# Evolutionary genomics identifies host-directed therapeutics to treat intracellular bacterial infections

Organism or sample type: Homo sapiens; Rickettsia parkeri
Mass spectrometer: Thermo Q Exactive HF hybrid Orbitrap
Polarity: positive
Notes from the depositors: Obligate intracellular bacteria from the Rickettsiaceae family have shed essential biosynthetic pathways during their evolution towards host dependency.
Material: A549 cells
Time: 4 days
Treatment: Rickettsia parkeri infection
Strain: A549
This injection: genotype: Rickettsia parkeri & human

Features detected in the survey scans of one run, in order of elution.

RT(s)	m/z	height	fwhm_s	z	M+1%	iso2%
132	134.081	6.6e5	9	-	-	-
132	171.993	1.3e6	23	-	-	-
132	116.071	9.6e5	28	-	-	-
132	235.091	9.1e5	26	1	9	-
132	350.010	8.0e5	17	1	10	-
132	243.002	6.4e5	27	-	-	-
132	116.143	5.3e5	32	-	-	-
132	328.041	4.8e5	27	-	-	-
132	182.993	2.9e5	32	-	-	-
132	239.006	2.7e5	5	-	-	-
132	106.086	2.3e5	21	-	-	-
132	233.112	3.0e5	5	-	-	-
133	77.039	3.1e5	2	-	-	-
134	110.522	5.3e5	7	-	-	-
134	322.991	4.5e5	24	-	-	-
134	316.212	6.9e5	9	-	-	-
135	83.060	1.4e6	7	-	-	-
135	196.159	2.6e5	54	-	-	-
135	60.045	1.2e6	46	-	-	-
136	196.161	2.5e5	3	-	-	-
136	128.071	2.4e5	9	-	-	-
136	233.112	3.7e5	3	-	-	-
136	105.954	2.4e5	9	-	-	-
137	77.039	2.8e5	4	-	-	-
137	80.049	1.5e6	22	-	-	-
139	110.522	3.8e5	2	-	-	-
139	182.976	2.8e5	11	-	-	-
140	113.964	2.5e6	12	1	3	-
141	74.096	2.9e6	1	-	-	-
141	272.185	3.0e5	19	-	-	-
141	110.522	4.1e5	3	-	-	-
142	333.020	3.1e5	16	-	-	-
142	77.039	3.1e5	9	-	-	-
143	142.134	2.3e6	12	-	-	-
143	159.969	2.1e6	58	-	-	-
143	214.101	5.0e5	16	-	-	-
145	84.081	8.2e5	7	-	-	-
145	318.886	5.8e5	26	-	-	-
145	182.976	3.5e5	14	-	-	-
145	183.985	3.2e5	13	-	-	-
145	326.920	3.2e5	18	-	-	-
145	329.918	2.8e5	14	-	-	-
146	100.076	2.6e6	2	-	-	-
147	182.995	3.5e5	26	-	-	-
147	83.060	1.4e6	14	-	-	-
147	330.916	4.5e5	22	-	-	-
147	425.973	3.8e5	39	1	19	-
147	226.216	2.9e5	20	-	-	-
147	110.522	5.2e5	10	-	-	-
147	129.959	3.4e5	21	-	-	-
147	236.053	3.0e5	18	-	-	-
147	218.212	2.9e5	15	-	-	-
149	100.076	2.8e6	8	-	-	-
149	144.138	8.0e5	23	-	-	-
149	89.507	5.7e5	31	-	-	-
149	83.060	1.2e6	2	-	-	-
150	214.100	4.8e5	16	-	-	-
150	136.112	3.3e5	10	-	-	-
150	77.039	2.7e5	4	-	-	-
151	142.991	3.2e5	32	-	-	-
151	190.053	3.8e5	20	-	-	-
151	61.040	1.8e6	47	-	-	-
153	83.060	1.3e6	9	-	-	-
153	60.045	1.0e6	6	-	-	-
153	280.043	7.3e5	41	-	-	-
153	187.144	2.9e5	13	-	-	-
153	174.185	2.6e5	14	-	-	-
154	166.070	3.4e5	6	-	-	-
154	214.100	4.8e5	9	-	-	-
155	100.076	2.7e6	3	-	-	-
155	147.047	6.8e5	6	-	-	-
155	165.077	4.9e5	6	-	-	-
155	176.065	2.5e5	12	-	-	-
155	104.053	2.4e5	5	-	-	-
156	64.016	3.0e5	17	-	-	-
156	196.161	2.7e5	5	-	-	-
156	182.977	2.5e5	9	-	-	-
156	80.049	1.6e6	9	-	-	-
157	182.976	2.5e5	9	-	-	-
158	84.081	7.7e5	16	-	-	-
158	160.964	9.7e5	16	-	-	-
158	113.964	1.9e6	39	-	-	-
158	128.951	2.4e5	14	-	-	-
159	98.512	2.1e6	9	-	-	-
159	271.020	5.2e5	39	1	13	-
160	189.160	3.0e5	11	-	-	-
161	100.076	2.6e6	5	-	-	-
161	86.096	1.5e6	8	1	7	-
161	110.522	3.5e5	11	-	-	-
161	77.039	2.8e5	4	-	-	-
162	232.988	2.6e5	16	-	-	-
162	199.996	2.6e5	15	-	-	-
162	159.047	1.0e6	23	-	-	-
163	100.076	2.7e6	2	-	-	-
163	80.049	1.5e6	9	-	-	-
163	60.045	1.1e6	20	-	-	-
163	114.055	8.2e5	10	-	-	-
163	176.065	3.9e5	15	-	-	-
163	130.068	3.8e5	5	-	-	-
163	178.070	2.4e6	26	-	-	-
163	191.962	1.3e6	17	-	-	-
163	132.066	7.6e5	9	-	-	-
163	333.930	3.3e5	14	-	-	-
163	125.107	4.1e5	18	-	-	-
163	176.083	4.0e5	19	-	-	-
163	176.081	3.5e5	20	-	-	-
163	142.962	2.7e5	13	-	-	-
163	183.985	2.5e5	4	-	-	-
164	214.100	4.3e5	23	-	-	-
165	86.096	8.8e5	3	-	-	-
165	233.112	5.1e5	25	-	-	-
166	87.026	5.2e5	32	-	-	-
166	193.959	4.4e5	16	-	-	-
166	340.075	3.5e5	17	-	-	-
166	128.143	2.6e5	8	-	-	-
167	110.522	3.1e5	16	-	-	-
168	100.076	2.6e6	10	-	-	-
168	116.071	9.1e5	54	-	-	-
168	310.147	8.4e5	10	1	10	-
168	309.151	4.6e5	7	-	-	-
168	210.114	4.0e5	10	-	-	-
168	414.083	3.1e5	18	-	-	-
168	331.063	1.1e6	16	-	-	-
168	336.143	5.4e5	9	1	9	-
168	335.147	4.9e5	5	-	-	-
169	77.039	3.1e5	5	-	-	-
169	299.048	2.6e5	18	-	-	-
170	176.065	3.1e5	8	-	-	-
170	83.060	1.3e6	4	-	-	-
170	196.159	2.4e5	9	-	-	-
171	176.067	3.0e5	4	-	-	-
172	180.138	6.1e5	10	-	-	-
172	186.100	2.3e5	20	-	-	-
172	140.996	5.2e5	4	-	-	-
173	103.131	1.1e6	2	-	-	-
173	138.091	9.4e5	10	1	12	-
173	219.080	6.0e5	35	-	-	-
173	316.019	2.6e5	14	-	-	-
173	196.180	2.7e5	50	-	-	-
174	100.076	2.7e6	7	-	-	-
174	185.097	2.2e6	21	-	-	-
174	77.039	2.7e5	4	-	-	-
174	110.065	1.1e6	22	-	-	-
175	245.186	4.7e5	16	-	-	-
175	72.081	7.2e5	30	1	8	-
175	423.106	4.1e5	16	1	29	-
176	103.131	1.7e6	2	-	-	-
176	146.154	1.0e6	18	-	-	-
176	321.069	9.3e5	12	-	-	-
177	214.080	4.5e5	7	-	-	-
177	159.030	2.3e5	2	-	-	-
179	136.062	1.3e6	23	-	-	-
179	140.996	5.3e5	16	-	-	-
179	80.049	1.6e6	14	-	-	-
179	83.060	1.0e6	2	-	-	-
179	84.044	3.8e5	19	-	-	-
179	414.046	2.6e5	12	-	-	-
181	112.112	2.8e6	5	-	-	-
181	61.040	1.2e6	2	-	-	-
181	130.032	4.3e5	16	-	-	-
181	114.091	1.2e6	6	-	-	-
182	116.107	3.8e5	35	-	-	-
182	316.989	3.1e5	16	-	-	-
182	83.060	1.5e6	3	-	-	-
182	84.081	8.0e5	17	-	-	-
183	100.076	2.7e6	5	-	-	-
184	275.962	3.2e5	17	-	-	-
184	214.080	4.8e5	34	-	-	-
185	77.039	2.6e5	5	-	-	-
185	416.913	2.5e5	19	-	-	-
185	178.033	6.6e5	23	-	-	-
186	83.060	2.4e6	5	1	6	-
186	136.062	1.4e6	4	-	-	-
186	60.045	1.1e6	17	1	4	-
186	270.983	5.9e5	18	-	-	-
186	130.159	1.9e6	10	-	-	-
186	306.960	5.0e5	17	-	-	-
188	138.091	3.0e5	38	-	-	-
188	100.076	2.5e6	3	-	-	-
189	61.040	1.3e6	11	-	-	-
190	194.154	2.6e6	340	-	-	-
190	136.062	1.4e6	4	-	-	-
190	140.996	4.7e5	30	-	-	-
191	214.101	4.5e5	9	-	-	-
191	196.159	2.9e5	18	-	-	-
191	251.139	4.2e5	9	-	-	-
191	219.113	4.0e5	10	-	-	-
195	113.964	1.1e6	4	-	-	-
195	174.149	4.1e5	10	1	12	-
196	60.045	1.1e6	4	-	-	-
196	156.138	5.8e5	10	1	12	-
197	114.128	4.3e5	20	-	-	-
197	130.159	1.4e6	12	-	-	-
197	83.060	1.3e6	4	-	-	-
197	114.091	1.2e6	8	-	-	-
197	315.064	8.6e5	15	-	-	-
197	196.178	3.3e5	8	-	-	-
198	113.964	1.2e6	21	-	-	-
198	97.969	9.4e5	32	-	-	-
199	202.107	5.3e5	13	-	-	-
199	83.060	1.3e6	2	-	-	-
200	214.105	2.4e5	19	-	-	-
200	77.039	3.1e5	15	-	-	-
200	246.114	3.0e5	13	-	-	-
201	310.014	4.7e5	17	-	-	-
201	83.060	1.6e6	7	-	-	-
201	242.100	1.4e6	13	1	10	-
201	247.075	1.0e6	20	1	17	-
203	196.161	3.0e5	19	-	-	-
203	220.108	2.6e5	7	-	-	-
204	101.107	3.6e5	28	-	-	-
204	148.043	3.4e5	17	-	-	-
204	114.091	1.1e6	3	-	-	-
206	100.076	2.8e6	6	1	8	-
206	231.170	8.8e5	10	1	16	-
206	331.915	5.8e5	19	-	-	-
206	211.133	5.6e5	159	1	18	-
206	537.535	3.0e5	42	-	-	-
206	77.039	2.9e5	7	-	-	-
206	680.480	2.3e5	20	-	-	-
207	84.081	8.2e5	14	-	-	-
207	228.196	5.3e5	91	1	19	-
207	229.012	4.8e5	18	-	-	-
207	89.507	2.7e5	20	-	-	-
208	130.159	1.2e6	79	-	-	-
208	196.180	2.8e5	54	-	-	-
208	135.102	7.1e5	32	-	-	-
209	116.071	1.4e6	24	-	-	-
209	162.076	1.2e6	66	-	-	-
209	338.342	7.9e5	86	1	25	-
209	300.290	7.6e5	25	1	24	-
209	120.081	7.5e5	8	1	9	-
209	152.071	2.9e5	20	-	-	-
209	282.120	2.3e5	12	-	-	-
210	100.076	2.6e6	7	-	-	-
210	136.062	1.5e6	21	-	-	-
210	83.060	1.2e6	4	-	-	-
210	72.081	5.0e5	5	-	-	-
210	372.941	2.4e5	16	-	-	-
211	171.084	2.3e5	17	-	-	-
211	77.039	2.7e5	3	-	-	-
212	88.112	8.9e5	104	-	-	-
212	61.040	1.3e6	14	-	-	-
212	83.060	1.3e6	3	-	-	-
213	136.062	1.6e6	34	-	-	-
213	196.159	2.9e5	33	-	-	-
213	208.154	2.5e5	28	-	-	-
214	77.039	2.7e5	7	-	-	-
215	204.086	3.3e5	21	-	-	-
215	170.081	2.3e6	25	-	-	-
215	110.020	1.8e6	30	-	-	-
215	83.060	1.4e6	7	-	-	-
215	250.128	5.8e5	22	-	-	-
217	84.081	7.5e5	13	-	-	-
217	328.004	2.8e5	26	-	-	-
219	114.091	1.2e6	9	-	-	-
219	100.076	2.7e6	6	-	-	-
219	196.161	2.7e5	3	-	-	-
219	196.160	2.5e5	7	-	-	-
220	214.080	3.6e5	5	-	-	-
221	113.964	1.2e6	18	-	-	-
221	144.065	5.2e5	18	-	-	-
221	213.979	1.4e6	19	-	-	-
221	86.096	1.2e6	11	1	8	-
221	116.071	1.1e6	3	-	-	-
222	119.126	1.0e6	16	1	6	-
222	215.048	4.3e5	13	-	-	-
223	214.102	4.7e5	32	-	-	-
223	322.955	2.4e5	17	-	-	-
223	77.039	3.0e5	8	-	-	-
223	405.005	3.2e5	12	-	-	-
224	255.006	2.4e6	20	1	9	17
224	116.071	1.0e6	5	-	-	-
224	235.055	8.2e5	16	-	-	-
224	363.981	3.9e5	18	1	15	-
224	114.091	1.2e6	6	-	-	-
224	196.159	2.6e5	20	-	-	-
225	100.076	2.5e6	4	-	-	-
225	83.060	1.2e6	5	-	-	-
225	214.080	4.9e5	7	-	-	-
226	64.016	3.5e5	84	-	-	-
226	123.092	4.1e5	14	-	-	-
226	231.990	3.1e5	17	-	-	-
228	214.102	4.7e5	28	-	-	-
228	84.081	7.5e5	9	-	-	-
228	204.098	3.8e5	16	-	-	-
228	158.081	3.3e5	13	-	-	-
230	114.091	1.2e6	17	-	-	-
230	86.096	1.0e6	10	-	-	-
230	124.039	2.5e6	14	-	-	-
232	77.039	3.0e5	7	-	-	-
232	214.074	2.3e5	17	-	-	-
233	206.067	3.6e5	35	-	-	-
233	100.076	2.7e6	11	-	-	-
234	214.080	5.0e5	17	-	-	-
235	136.076	3.3e5	10	-	-	-
235	195.157	3.9e5	200	-	-	-
235	232.210	3.1e5	19	-	-	-
236	80.050	1.2e6	2	-	-	-
236	116.071	1.0e6	2	-	-	-
237	83.060	1.4e6	5	-	-	-
239	77.039	3.2e5	4	-	-	-
239	61.040	1.1e6	3	-	-	-
239	214.099	5.3e5	18	-	-	-
239	196.178	2.7e5	8	-	-	-
240	100.076	2.6e6	8	-	-	-
240	402.212	8.0e5	8	1	20	-
240	162.058	5.6e5	35	-	-	-
243	187.122	2.8e5	12	-	-	-
244	77.039	2.9e5	8	-	-	-
244	70.065	4.6e5	30	-	-	-
245	116.071	1.0e6	2	-	-	-
247	100.076	2.5e6	3	-	-	-
247	84.081	8.5e5	4	-	-	-
247	100.112	7.4e5	38	-	-	-
247	198.087	6.3e5	14	-	-	-
247	114.091	1.1e6	10	-	-	-
248	116.071	1.0e6	9	-	-	-
249	136.062	1.4e6	6	-	-	-
249	84.081	8.3e5	7	-	-	-
250	60.045	1.1e6	54	-	-	-
250	77.039	2.8e5	3	-	-	-
250	196.161	2.4e5	5	-	-	-
251	122.096	5.5e5	152	1	13	-
252	100.076	2.6e6	9	-	-	-
252	83.060	1.3e6	9	-	-	-
254	110.020	1.5e6	12	-	-	-
254	83.060	1.3e6	3	-	-	-
254	196.159	2.8e5	23	-	-	-
255	80.050	1.1e6	3	-	-	-
255	137.046	2.7e5	19	-	-	-
255	214.105	2.6e5	17	-	-	-
256	60.045	1.1e6	17	-	-	-
256	214.101	5.5e5	7	-	-	-
256	77.039	3.3e5	7	-	-	-
258	83.060	1.4e6	5	-	-	-
258	114.091	1.2e6	6	-	-	-
259	135.101	7.2e5	69	-	-	-
261	196.097	5.7e5	5	1	9	-
261	146.027	1.2e6	11	-	-	-
261	77.039	2.9e5	3	-	-	-
262	216.906	1.3e6	12	1	5	94
262	146.027	1.3e6	12	-	-	-
262	152.070	7.0e5	15	1	12	-
262	104.107	2.8e5	8	-	-	-
263	83.060	1.4e6	2	-	-	-
263	84.081	1.2e6	13	-	-	-
263	257.932	5.1e5	9	-	-	-
263	259.930	5.0e5	9	-	-	-
263	196.159	2.8e5	28	-	-	-
265	235.111	3.6e5	5	-	-	-
266	214.085	7.9e5	5	-	-	-
266	214.080	5.8e5	13	-	-	-
266	100.112	3.3e5	9	-	-	-
267	214.099	4.4e5	12	-	-	-
268	214.100	5.4e5	21	-	-	-
268	77.039	3.5e5	4	-	-	-
268	74.099	4.5e5	2	-	-	-
269	98.512	1.2e6	24	-	-	-
269	74.085	2.7e5	3	-	-	-
270	113.964	1.6e6	6	-	-	-
270	758.569	2.4e5	9	1	58	-
270	100.076	2.5e6	6	-	-	-
270	80.049	1.1e6	15	-	-	-
270	142.962	2.5e5	28	-	-	-
270	196.180	2.4e5	7	-	-	-
271	100.076	2.5e6	1	-	-	-
271	97.076	1.4e6	4	-	-	-
271	84.081	1.3e6	3	-	-	-
271	355.063	3.5e5	5	1	22	-
271	83.060	1.7e6	2	-	-	-
271	732.553	1.3e6	5	1	45	28
271	760.584	1.3e6	7	1	47	15
271	114.128	2.8e5	29	-	-	-
271	718.573	2.8e5	9	1	53	-
271	148.043	2.7e5	11	-	-	-
271	746.605	2.6e5	12	-	-	-
271	328.915	1.1e6	19	1	13	27
271	302.207	4.4e5	7	-	-	-
273	214.085	9.3e5	5	-	-	-
273	148.043	3.5e5	9	-	-	-
273	343.295	9.5e5	10	-	-	-
273	234.062	3.6e5	10	-	-	-
273	75.093	3.1e5	11	-	-	-
273	318.886	2.7e5	14	-	-	-
274	113.964	1.7e6	12	-	-	-
275	706.538	4.1e5	6	1	38	-
275	74.085	3.4e5	8	-	-	-
276	97.969	1.2e6	54	-	-	-
276	144.982	2.9e6	22	-	-	-
276	110.020	2.4e6	34	-	-	-
276	181.988	1.3e6	58	1	16	-
276	217.154	1.3e6	5	1	8	-
276	139.988	1.1e6	52	-	-	-
276	287.888	6.5e5	23	-	-	-
276	199.975	3.1e5	23	-	-	-
276	83.060	1.8e6	6	-	-	-
276	114.091	1.3e6	17	-	-	-
276	89.507	3.1e5	19	-	-	-
276	213.983	3.0e5	22	-	-	-
